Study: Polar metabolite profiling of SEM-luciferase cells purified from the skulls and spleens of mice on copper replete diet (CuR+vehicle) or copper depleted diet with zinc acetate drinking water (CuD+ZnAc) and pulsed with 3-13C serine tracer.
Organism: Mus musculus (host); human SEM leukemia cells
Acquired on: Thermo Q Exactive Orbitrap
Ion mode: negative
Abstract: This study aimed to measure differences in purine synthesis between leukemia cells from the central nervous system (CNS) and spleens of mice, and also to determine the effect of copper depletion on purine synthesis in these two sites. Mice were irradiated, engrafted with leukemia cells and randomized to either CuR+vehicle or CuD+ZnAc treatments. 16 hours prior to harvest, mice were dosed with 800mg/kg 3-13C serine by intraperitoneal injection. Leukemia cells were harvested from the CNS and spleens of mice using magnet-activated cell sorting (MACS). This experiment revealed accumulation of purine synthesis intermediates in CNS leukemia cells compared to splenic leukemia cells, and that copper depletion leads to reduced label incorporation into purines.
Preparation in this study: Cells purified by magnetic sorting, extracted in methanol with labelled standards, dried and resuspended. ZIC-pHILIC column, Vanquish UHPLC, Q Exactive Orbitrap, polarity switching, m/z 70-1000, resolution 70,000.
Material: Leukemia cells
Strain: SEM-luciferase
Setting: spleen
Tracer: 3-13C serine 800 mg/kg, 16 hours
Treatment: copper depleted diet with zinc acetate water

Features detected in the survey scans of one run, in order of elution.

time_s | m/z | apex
120 | 230.995 | 3.2e5
120 | 96.960 | 2.3e5
122 | 393.023 | 2.3e6
122 | 313.165 | 1.0e6
122 | 458.058 | 6.1e5
122 | 378.968 | 5.7e5
122 | 312.292 | 5.3e5
122 | 201.150 | 4.5e5
122 | 723.521 | 3.9e5
122 | 332.985 | 3.8e5
123 | 212.012 | 1.5e6
123 | 221.082 | 1.4e6
123 | 327.181 | 1.2e6
123 | 185.155 | 1.2e6
123 | 249.150 | 8.4e5
123 | 413.065 | 7.2e5
123 | 366.064 | 7.1e5
123 | 591.945 | 6.5e5
123 | 556.328 | 6.1e5
123 | 154.005 | 5.3e5
123 | 257.176 | 5.2e5
123 | 322.074 | 4.7e5
123 | 177.092 | 4.6e5
123 | 325.168 | 4.2e5
123 | 449.049 | 2.9e5
123 | 112.987 | 2.2e5
124 | 213.150 | 7.2e5
124 | 214.010 | 5.8e5
124 | 156.002 | 5.2e5
124 | 233.155 | 4.9e5
124 | 389.129 | 4.9e5
124 | 219.176 | 4.4e5
124 | 184.968 | 3.7e5
124 | 267.161 | 3.5e5
124 | 271.192 | 2.8e5
124 | 299.188 | 2.3e5
125 | 457.055 | 2.4e6
125 | 83.025 | 1.1e6
125 | 448.308 | 7.4e5
125 | 185.119 | 7.4e5
125 | 187.134 | 5.4e5
125 | 470.256 | 5.1e5
125 | 787.538 | 4.7e5
125 | 229.145 | 4.5e5
125 | 183.139 | 4.5e5
125 | 311.151 | 4.1e5
125 | 225.150 | 4.1e5
125 | 274.477 | 3.7e5
125 | 646.247 | 3.3e5
125 | 235.122 | 3.1e5
125 | 762.513 | 3.0e5
125 | 191.020 | 3.0e5
125 | 836.549 | 3.0e5
125 | 362.959 | 2.8e5
125 | 139.938 | 2.8e5
126 | 228.161 | 2.6e6
126 | 197.997 | 1.6e6
126 | 210.041 | 8.8e5
126 | 211.135 | 7.5e5
126 | 199.134 | 7.5e5
126 | 170.986 | 5.2e5
126 | 254.698 | 5.1e5
126 | 356.960 | 4.4e5
126 | 159.103 | 4.4e5
126 | 227.129 | 4.2e5
126 | 199.994 | 4.0e5
126 | 239.060 | 3.7e5
126 | 297.171 | 3.6e5
126 | 155.108 | 3.0e5
126 | 245.140 | 2.9e5
126 | 792.548 | 2.8e5
126 | 197.119 | 2.2e5
127 | 321.002 | 6.4e5
127 | 561.971 | 5.8e5
127 | 150.020 | 5.5e5
127 | 112.987 | 4.1e5
127 | 350.308 | 2.7e5
128 | 295.899 | 1.8e6
128 | 165.041 | 1.6e6
128 | 346.051 | 1.6e6
128 | 318.987 | 6.4e5
128 | 184.017 | 4.0e5
128 | 101.036 | 3.9e5
128 | 213.016 | 3.4e5
128 | 378.024 | 2.9e5
130 | 302.061 | 6.1e5
130 | 297.896 | 6.0e5
130 | 167.039 | 5.0e5
130 | 213.114 | 4.2e5
130 | 209.010 | 3.8e5
130 | 114.936 | 3.7e5
130 | 167.108 | 2.8e5
130 | 135.971 | 2.8e5
130 | 153.020 | 2.0e5
131 | 171.103 | 2.2e6
131 | 214.145 | 1.4e6
131 | 163.077 | 1.0e6
131 | 393.982 | 9.1e5
131 | 157.087 | 8.8e5
131 | 123.015 | 6.2e5
